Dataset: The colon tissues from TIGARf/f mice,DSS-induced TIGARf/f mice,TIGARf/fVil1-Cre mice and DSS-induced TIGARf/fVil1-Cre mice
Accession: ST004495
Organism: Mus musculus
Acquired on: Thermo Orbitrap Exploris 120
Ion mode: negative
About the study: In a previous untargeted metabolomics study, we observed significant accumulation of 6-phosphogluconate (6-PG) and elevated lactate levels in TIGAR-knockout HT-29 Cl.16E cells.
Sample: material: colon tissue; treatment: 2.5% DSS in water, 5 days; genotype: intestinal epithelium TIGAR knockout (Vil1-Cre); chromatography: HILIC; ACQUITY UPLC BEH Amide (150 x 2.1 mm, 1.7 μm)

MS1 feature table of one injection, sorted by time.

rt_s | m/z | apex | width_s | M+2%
83 | 213.150 | 6.0e5 | 2 | -
83 | 250.075 | 5.6e5 | 1 | -
83 | 488.341 | 4.4e5 | 1 | -
83 | 166.015 | 3.5e5 | 3 | -
83 | 789.469 | 3.3e5 | 2 | -
83 | 448.246 | 2.9e5 | 2 | -
83 | 251.129 | 2.8e5 | 2 | -
83 | 897.491 | 2.6e5 | 2 | -
83 | 877.518 | 2.5e5 | 2 | -
83 | 248.165 | 2.5e5 | 1 | -
83 | 442.291 | 2.4e5 | 3 | -
83 | 283.228 | 2.3e5 | 2 | -
83 | 765.470 | 2.3e5 | 1 | -
83 | 743.486 | 8.4e5 | 1 | -
83 | 361.199 | 7.3e5 | 1 | -
83 | 462.326 | 7.2e5 | 1 | -
83 | 460.310 | 7.1e5 | 1 | -
83 | 745.501 | 6.3e5 | 2 | -
83 | 334.206 | 6.3e5 | 1 | -
83 | 627.499 | 6.2e5 | 1 | -
83 | 273.134 | 6.1e5 | 1 | -
83 | 225.111 | 5.5e5 | 1 | -
83 | 381.337 | 5.2e5 | 1 | -
83 | 851.505 | 5.2e5 | 2 | -
83 | 85.501 | 4.3e5 | 1 | -
83 | 93.035 | 3.7e5 | 1 | -
83 | 853.519 | 3.2e5 | 2 | -
83 | 253.108 | 3.2e5 | 2 | -
83 | 245.057 | 3.0e5 | 6 | -
83 | 203.082 | 2.8e5 | 3 | -
83 | 207.139 | 2.8e5 | 2 | -
83 | 881.496 | 2.7e5 | 2 | -
83 | 239.165 | 2.5e5 | 1 | -
83 | 354.174 | 2.3e5 | 1 | -
83 | 741.471 | 2.2e5 | 1 | -
83 | 257.212 | 2.2e5 | 2 | -
83 | 85.612 | 2.1e5 | 1 | -
83 | 474.325 | 2.0e5 | 1 | -
83 | 902.476 | 2.0e5 | 2 | -
83 | 85.725 | 1.9e5 | 1 | -
83 | 179.108 | 1.8e5 | 1 | -
83 | 397.222 | 1.8e5 | 21 | -
83 | 518.323 | 5.5e5 | 1 | -
83 | 311.223 | 4.5e5 | 2 | -
83 | 267.197 | 4.4e5 | 1 | -
83 | 351.215 | 3.7e5 | 1 | -
83 | 434.296 | 3.7e5 | 2 | -
83 | 193.091 | 3.0e5 | 1 | -
83 | 199.134 | 2.5e5 | 3 | -
83 | 716.445 | 2.3e5 | 1 | -
83 | 285.207 | 1.7e5 | 1 | -
84 | 445.186 | 1.3e6 | 1 | -
84 | 551.372 | 1.2e6 | 1 | -
84 | 327.291 | 6.3e5 | 1 | -
84 | 406.263 | 6.2e5 | 1 | -
84 | 311.151 | 4.4e5 | 1 | -
84 | 597.351 | 4.2e5 | 1 | -
84 | 313.181 | 3.5e5 | 1 | -
84 | 225.150 | 2.7e5 | 3 | -
84 | 255.197 | 2.4e5 | 2 | -
84 | 531.322 | 2.4e5 | 1 | -
84 | 353.305 | 2.3e5 | 2 | -
84 | 335.223 | 2.3e5 | 3 | -
84 | 185.118 | 2.3e5 | 1 | -
84 | 789.508 | 1.8e5 | 5 | -
84 | 347.259 | 1.1e6 | 1 | -
84 | 321.244 | 1.1e6 | 2 | -
84 | 149.061 | 6.7e5 | 1 | -
84 | 277.144 | 5.9e5 | 3 | -
84 | 547.327 | 4.3e5 | 1 | -
84 | 257.140 | 3.9e5 | 4 | -
84 | 321.220 | 3.0e5 | 1 | -
84 | 325.275 | 2.9e5 | 1 | -
84 | 99.009 | 2.6e5 | 2 | -
84 | 378.231 | 2.5e5 | 1 | -
84 | 320.231 | 2.1e5 | 1 | -
84 | 381.262 | 2.0e5 | 2 | -
84 | 277.181 | 1.8e5 | 1 | -
84 | 285.244 | 1.7e5 | 5 | -
84 | 190.051 | 7.6e5 | 3 | -
84 | 429.301 | 5.4e5 | 1 | -
84 | 361.238 | 4.9e5 | 2 | -
84 | 172.040 | 4.4e5 | 1 | -
84 | 313.238 | 4.4e5 | 2 | -
84 | 323.260 | 3.1e5 | 1 | -
84 | 345.243 | 3.0e5 | 1 | -
84 | 736.520 | 2.9e5 | 1 | -
84 | 243.197 | 2.6e5 | 2 | -
84 | 407.244 | 2.5e5 | 1 | -
84 | 440.317 | 1.9e5 | 1 | -
84 | 263.165 | 1.7e5 | 2 | -
84 | 301.083 | 2.6e5 | 1 | -
84 | 807.517 | 2.2e5 | 3 | -
84 | 238.959 | 1.7e5 | 3 | -
84 | 567.284 | 1.6e5 | 1 | -
84 | 129.019 | 1.5e5 | 2 | -
85 | 419.256 | 1.8e5 | 2 | -
85 | 274.083 | 1.7e5 | 1 | -
85 | 783.518 | 1.7e5 | 3 | -
85 | 457.182 | 1.1e6 | 2 | -
85 | 305.023 | 9.5e5 | 4 | -
85 | 539.185 | 3.9e5 | 2 | -
85 | 142.020 | 3.4e5 | 8 | -
85 | 391.153 | 2.7e5 | 3 | -
85 | 469.029 | 2.6e5 | 2 | -
85 | 451.165 | 2.3e5 | 3 | -
85 | 463.012 | 2.2e5 | 4 | -
85 | 117.019 | 2.1e5 | 2 | -
85 | 460.156 | 2.0e5 | 3 | -
85 | 609.341 | 1.9e5 | 2 | -
85 | 260.144 | 1.6e5 | 1 | -
85 | 95.025 | 7.5e5 | 1 | -
85 | 223.020 | 6.8e5 | 5 | -
85 | 387.026 | 6.7e5 | 3 | -
85 | 381.009 | 3.2e5 | 4 | -
85 | 621.188 | 1.8e5 | 2 | -
85 | 307.998 | 1.7e5 | 4 | -
85 | 551.032 | 1.7e5 | 3 | -
86 | 297.134 | 2.1e5 | 1 | -
86 | 189.067 | 2.0e5 | 2 | -
86 | 382.128 | 2.0e5 | 1 | -
86 | 587.359 | 1.6e5 | 2 | -
86 | 256.029 | 9.0e5 | 3 | -
86 | 356.171 | 3.1e5 | 3 | -
86 | 225.994 | 2.3e5 | 4 | -
86 | 180.016 | 1.3e6 | 4 | -
86 | 143.991 | 1.1e6 | 47 | -
86 | 217.062 | 9.4e5 | 2 | -
86 | 220.147 | 7.4e5 | 3 | -
86 | 232.025 | 4.9e5 | 6 | -
86 | 119.947 | 4.8e5 | 6 | -
86 | 269.139 | 4.2e5 | 7 | -
86 | 172.958 | 3.7e5 | 2 | -
86 | 351.133 | 3.4e5 | 4 | 31
86 | 116.972 | 2.8e5 | 5 | -
86 | 124.002 | 2.1e5 | 8 | -
86 | 612.317 | 2.0e5 | 3 | -
86 | 276.943 | 1.8e5 | 1 | -
86 | 121.944 | 1.7e5 | 5 | -
86 | 358.946 | 1.6e5 | 3 | -
86 | 283.028 | 1.6e5 | 5 | -
86 | 119.017 | 4.1e5 | 58 | -
86 | 93.021 | 2.7e5 | 63 | -
86 | 154.947 | 2.3e5 | 2 | -
87 | 187.051 | 2.2e5 | 5 | -
87 | 229.062 | 2.5e5 | 3 | -
88 | 87.009 | 1.1e6 | 6 | -
88 | 557.238 | 1.8e5 | 3 | -
88 | 405.079 | 7.4e5 | 3 | -
88 | 505.135 | 6.3e5 | 2 | -
88 | 299.032 | 4.1e5 | 3 | -
88 | 399.062 | 2.6e5 | 3 | -
88 | 481.065 | 1.7e5 | 3 | -
88 | 225.111 | 1.7e5 | 4 | -
88 | 427.061 | 1.6e5 | 3 | -
88 | 326.051 | 1.2e6 | 3 | -
88 | 242.070 | 3.1e5 | 3 | -
88 | 587.138 | 2.7e5 | 2 | -
88 | 487.082 | 2.6e5 | 3 | -
88 | 114.020 | 1.8e5 | 2 | -
88 | 306.061 | 1.6e5 | 3 | -
89 | 187.969 | 2.6e5 | 3 | -
89 | 170.833 | 2.1e5 | 8 | -
89 | 115.040 | 7.6e5 | 4 | -
89 | 73.030 | 7.1e5 | 7 | -
89 | 71.014 | 4.5e5 | 8 | -
89 | 97.029 | 7.8e5 | 3 | -
89 | 89.024 | 3.8e5 | 9 | -
89 | 451.120 | 1.9e5 | 2 | -
90 | 598.419 | 3.2e5 | 4 | -
90 | 279.197 | 2.2e5 | 3 | -
90 | 133.051 | 2.2e5 | 4 | -
90 | 101.024 | 1.9e5 | 18 | -
90 | 175.051 | 4.3e5 | 3 | -
90 | 99.009 | 1.6e5 | 3 | -
90 | 239.031 | 1.7e5 | 3 | -
90 | 101.061 | 2.5e5 | 59 | -
91 | 171.885 | 7.0e5 | 8 | -
91 | 217.878 | 5.4e5 | 9 | -
91 | 197.906 | 3.6e5 | 5 | -
91 | 240.925 | 2.6e5 | 5 | -
91 | 231.944 | 1.3e6 | 4 | -
91 | 247.892 | 1.0e6 | 5 | -
91 | 587.828 | 5.2e5 | 3 | -
91 | 249.892 | 3.2e5 | 4 | -
91 | 518.824 | 2.3e5 | 3 | -
91 | 162.940 | 1.7e5 | 5 | -
91 | 199.902 | 1.6e5 | 4 | -
91 | 401.898 | 8.6e5 | 4 | -
91 | 211.947 | 8.3e5 | 6 | -
91 | 417.872 | 4.7e5 | 4 | -
91 | 231.041 | 4.5e5 | 20 | -
91 | 571.854 | 4.4e5 | 3 | -
91 | 152.911 | 4.0e5 | 3 | -
91 | 672.805 | 3.6e5 | 3 | -
91 | 173.882 | 2.6e5 | 8 | -
91 | 656.831 | 2.5e5 | 3 | -
91 | 603.802 | 2.4e5 | 3 | -
91 | 688.779 | 2.4e5 | 3 | -
91 | 773.757 | 2.1e5 | 3 | -
91 | 201.906 | 1.7e5 | 10 | -
92 | 486.876 | 5.7e5 | 3 | -
92 | 502.850 | 5.4e5 | 4 | -
92 | 316.921 | 4.8e5 | 4 | -
92 | 757.783 | 2.3e5 | 3 | -
92 | 222.874 | 1.8e5 | 3 | -
92 | 240.902 | 2.2e5 | 4 | -
92 | 219.875 | 1.9e5 | 10 | -
92 | 210.950 | 7.0e5 | 5 | -
92 | 193.037 | 7.0e5 | 4 | -
92 | 161.914 | 3.7e5 | 4 | -
92 | 156.963 | 2.8e5 | 3 | -
92 | 151.026 | 2.9e5 | 4 | -
93 | 134.895 | 2.6e5 | 3 | -
93 | 184.052 | 2.1e5 | 3 | -
93 | 269.212 | 2.0e5 | 10 | -
94 | 204.981 | 2.2e5 | 6 | -
94 | 129.092 | 1.7e5 | 4 | -
94 | 433.345 | 2.1e5 | 5 | -
95 | 348.275 | 9.0e5 | 4 | -
95 | 476.278 | 1.8e5 | 9 | -
95 | 277.083 | 1.6e5 | 3 | -
95 | 144.046 | 1.6e5 | 4 | -
95 | 74.025 | 1.6e5 | 5 | -
95 | 104.035 | 3.5e5 | 4 | -
95 | 165.005 | 1.6e5 | 3 | -
96 | 171.012 | 4.1e5 | 3 | -
96 | 785.172 | 2.6e5 | 7 | -
96 | 448.247 | 2.0e5 | 7 | -
96 | 771.517 | 1.6e5 | 10 | -
96 | 153.982 | 1.3e6 | 4 | -
96 | 289.083 | 2.9e5 | 5 | -
97 | 80.965 | 5.4e5 | 4 | -
97 | 255.124 | 1.7e5 | 8 | -
97 | 557.457 | 1.6e5 | 12 | -
97 | 203.046 | 2.1e5 | 11 | -
97 | 204.078 | 4.3e5 | 8 | -
97 | 188.035 | 2.0e5 | 21 | -
98 | 187.051 | 2.2e5 | 12 | -
98 | 269.131 | 2.0e5 | 2 | -
98 | 315.197 | 1.7e5 | 6 | -
98 | 297.134 | 2.8e5 | 4 | -
98 | 236.992 | 1.6e5 | 43 | -
99 | 189.067 | 1.2e6 | 3 | -
99 | 745.502 | 2.7e5 | 9 | -
99 | 267.197 | 1.6e5 | 6 | -
99 | 305.023 | 7.0e5 | 35 | -
99 | 211.036 | 1.1e6 | 5 | -
99 | 307.094 | 1.0e6 | 7 | -
99 | 387.026 | 4.5e5 | 33 | -
99 | 185.036 | 3.0e5 | 6 | -
99 | 171.056 | 1.2e6 | 6 | -
99 | 201.943 | 6.8e5 | 45 | -
99 | 184.928 | 2.3e5 | 1 | -
99 | 157.953 | 2.1e5 | 3 | -
99 | 469.029 | 1.9e5 | 18 | -
100 | 255.052 | 2.3e5 | 5 | -
100 | 457.182 | 3.3e5 | 3 | -
100 | 272.231 | 2.2e5 | 5 | -
100 | 246.041 | 1.6e5 | 7 | -
100 | 221.155 | 1.2e6 | 3 | -
100 | 378.153 | 6.6e5 | 2 | -
100 | 220.147 | 2.4e5 | 2 | -
100 | 391.152 | 1.6e5 | 1 | -
101 | 336.084 | 7.3e5 | 7 | -
101 | 747.518 | 5.0e5 | 8 | -
101 | 271.228 | 1.3e6 | 5 | -
101 | 376.076 | 2.8e5 | 5 | -
101 | 353.230 | 2.5e5 | 5 | -
101 | 206.011 | 2.2e5 | 7 | -
101 | 315.254 | 2.0e5 | 10 | -
101 | 323.076 | 3.5e5 | 3 | -
101 | 326.051 | 2.5e5 | 2 | -
102 | 373.101 | 3.5e5 | 5 | -
102 | 299.259 | 3.2e5 | 3 | -
103 | 241.181 | 5.4e5 | 9 | -
103 | 351.217 | 3.5e5 | 3 | -
103 | 453.301 | 3.2e5 | 5 | -
103 | 333.207 | 3.8e5 | 3 | -
103 | 229.062 | 3.1e5 | 7 | -
104 | 197.079 | 1.5e5 | 2 | -
105 | 115.076 | 4.6e5 | 2 | -
105 | 165.092 | 2.0e5 | 4 | -
105 | 86.025 | 6.4e5 | 6 | -
105 | 137.011 | 2.3e5 | 3 | -
106 | 185.118 | 2.3e5 | 3 | -
106 | 171.103 | 8.5e5 | 5 | -
106 | 283.119 | 2.5e5 | 16 | -
106 | 253.106 | 1.6e5 | 4 | -
107 | 271.228 | 9.7e5 | 2 | -
107 | 239.165 | 6.3e5 | 8 | -
107 | 353.230 | 1.6e5 | 3 | -
107 | 351.217 | 2.9e5 | 2 | -
108 | 228.078 | 1.8e5 | 12 | -
108 | 216.051 | 1.7e5 | 3 | -
108 | 305.078 | 7.4e5 | 14 | -
109 | 271.940 | 2.9e5 | 47 | -
109 | 407.256 | 4.5e5 | 8 | -
109 | 165.092 | 1.7e5 | 2 | -
111 | 263.023 | 3.0e5 | 5 | -
111 | 189.067 | 1.8e5 | 8 | -
112 | 348.275 | 3.0e5 | 3 | -
112 | 243.197 | 2.4e5 | 3 | -
113 | 233.093 | 4.5e5 | 6 | -
113 | 125.036 | 9.8e5 | 3 | -
113 | 160.062 | 6.6e5 | 10 | -
113 | 209.155 | 1.1e6 | 5 | -
113 | 335.148 | 2.4e5 | 4 | -
113 | 253.145 | 9.2e5 | 4 | -
114 | 270.207 | 2.1e5 | 2 | -
114 | 177.092 | 1.1e6 | 2 | -
114 | 414.213 | 3.4e5 | 4 | -
114 | 259.095 | 2.8e5 | 2 | -
114 | 457.332 | 2.7e5 | 2 | -
115 | 593.130 | 1.1e6 | 8 | -
115 | 455.316 | 2.9e5 | 7 | -
116 | 594.133 | 4.1e5 | 8 | -
117 | 125.036 | 8.7e5 | 4 | -
118 | 167.979 | 7.0e5 | 3 | -
118 | 262.971 | 3.5e5 | 5 | -
118 | 147.030 | 1.4e6 | 4 | -
118 | 183.007 | 5.9e5 | 5 | -
118 | 120.032 | 3.6e5 | 20 | -
118 | 185.004 | 2.0e5 | 4 | -
118 | 190.036 | 1.9e5 | 4 | -
119 | 112.986 | 5.1e5 | 13 | -
119 | 263.968 | 4.4e5 | 4 | -
119 | 83.025 | 3.8e5 | 4 | -
119 | 99.009 | 5.4e5 | 5 | -
119 | 85.029 | 6.6e5 | 4 | -
119 | 149.987 | 2.8e5 | 3 | -
120 | 119.976 | 4.2e5 | 1 | -
121 | 245.057 | 2.7e5 | 12 | -
121 | 89.024 | 9.5e5 | 4 | -
121 | 83.014 | 8.8e5 | 3 | -
121 | 119.035 | 4.1e5 | 4 | -
121 | 161.003 | 1.7e5 | 8 | -
121 | 398.981 | 1.6e5 | 35 | -
122 | 237.950 | 2.7e5 | 33 | -
123 | 239.165 | 3.5e5 | 5 | -
123 | 213.150 | 4.7e5 | 5 | -
124 | 317.977 | 2.4e5 | 36 | -
124 | 79.957 | 6.5e5 | 1 | -
124 | 229.930 | 2.1e5 | 42 | -
124 | 316.979 | 2.1e5 | 35 | -
124 | 210.931 | 1.6e5 | 20 | -
125 | 155.061 | 2.1e5 | 10 | -
125 | 157.087 | 1.5e5 | 8 | -
126 | 119.983 | 1.5e5 | 2 | -
126 | 215.165 | 3.6e5 | 4 | -
126 | 130.066 | 1.6e5 | 11 | -
126 | 119.970 | 2.1e5 | 2 | -
127 | 111.009 | 7.5e5 | 3 | -
127 | 119.035 | 3.0e5 | 4 | -
127 | 79.957 | 1.4e6 | 3 | -
127 | 99.009 | 1.2e6 | 3 | -
127 | 85.029 | 6.7e5 | 4 | -
127 | 263.968 | 6.7e5 | 3 | -
127 | 262.971 | 4.1e5 | 3 | -
127 | 185.004 | 3.3e5 | 3 | -
127 | 189.067 | 2.7e5 | 7 | -
128 | 183.007 | 8.8e5 | 3 | -
128 | 75.009 | 7.0e5 | 3 | -
128 | 298.024 | 1.8e5 | 4 | -
128 | 149.061 | 2.9e5 | 5 | -
129 | 119.971 | 3.0e5 | 3 | -
129 | 119.970 | 2.8e5 | 3 | -
130 | 201.979 | 2.2e5 | 10 | -
130 | 112.999 | 1.8e5 | 8 | -
130 | 144.045 | 1.0e6 | 19 | -
131 | 111.056 | 2.3e5 | 11 | -
131 | 221.082 | 5.8e5 | 5 | -
131 | 308.964 | 3.0e5 | 6 | -
132 | 89.966 | 3.1e5 | 7 | -
132 | 199.987 | 2.7e5 | 6 | -
132 | 120.975 | 5.1e5 | 6 | -
132 | 307.041 | 1.8e5 | 3 | -
132 | 262.942 | 6.8e5 | 5 | -
132 | 195.998 | 1.2e6 | 5 | -
132 | 253.985 | 7.7e5 | 4 | -
132 | 287.980 | 6.3e5 | 5 | -
132 | 195.855 | 5.9e5 | 28 | -
132 | 226.961 | 4.7e5 | 5 | -
132 | 253.032 | 3.9e5 | 4 | -
132 | 227.958 | 3.5e5 | 4 | -
132 | 351.012 | 3.2e5 | 5 | -
132 | 203.087 | 3.2e5 | 10 | -
132 | 277.965 | 2.6e5 | 8 | -
132 | 292.976 | 2.4e5 | 4 | -
132 | 134.895 | 2.0e5 | 7 | -
132 | 289.957 | 1.9e5 | 5 | -
132 | 173.032 | 1.9e5 | 4 | -
132 | 301.887 | 1.9e5 | 6 | -
133 | 112.017 | 6.0e5 | 4 | -
133 | 270.964 | 3.2e5 | 4 | -
133 | 176.008 | 3.2e5 | 4 | -
133 | 338.987 | 2.6e5 | 3 | -
133 | 120.973 | 2.3e5 | 7 | -
133 | 221.029 | 2.2e5 | 3 | -
133 | 360.970 | 1.7e5 | 3 | -
